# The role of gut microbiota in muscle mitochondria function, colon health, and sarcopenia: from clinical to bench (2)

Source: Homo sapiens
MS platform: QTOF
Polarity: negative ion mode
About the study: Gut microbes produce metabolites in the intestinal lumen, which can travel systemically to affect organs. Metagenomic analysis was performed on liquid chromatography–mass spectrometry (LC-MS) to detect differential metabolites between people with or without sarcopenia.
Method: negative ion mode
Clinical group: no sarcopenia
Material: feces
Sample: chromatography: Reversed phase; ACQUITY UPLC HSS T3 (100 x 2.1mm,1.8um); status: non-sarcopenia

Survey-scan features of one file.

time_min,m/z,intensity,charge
6.63,927.345,6.4e2,1
6.63,891.537,4.5e2,-
6.63,115.997,4.4e2,-
6.63,857.293,3.9e2,-
6.63,561.994,3.9e2,-
6.63,520.097,3.5e2,-
6.64,903.348,1.8e3,1
6.64,549.125,9.7e2,-
6.64,323.152,3.6e2,-
6.65,413.125,8.6e2,-
6.65,596.977,4.2e2,-
6.65,559.997,3.8e2,-
6.66,945.327,4.8e2,-
6.66,449.290,5.8e2,-
6.67,509.308,2.5e2,-
6.68,909.572,1.3e3,1
6.68,419.138,8.1e2,-
6.68,475.300,5.6e2,-
6.68,255.160,4.8e2,-
6.68,113.989,4.0e2,-
6.68,103.977,3.5e2,-
6.68,520.908,3.5e2,-
6.69,500.321,1.1e3,-
6.69,907.557,1.1e3,1
6.69,572.182,4.6e2,-
6.69,482.133,4.6e2,-
6.69,240.060,4.4e2,-
6.69,531.297,4.2e2,-
6.69,495.331,3.6e2,-
6.69,192.958,2.9e2,-
6.70,443.256,4.8e2,-
6.70,485.151,4.3e2,-
6.70,591.188,3.2e2,-
6.70,117.020,2.5e2,-
6.71,199.133,1.3e3,-
6.71,877.511,4.5e2,-
6.71,465.319,4.2e2,-
6.71,557.220,3.8e2,-
6.71,509.192,3.3e2,-
6.71,268.953,3.1e2,-
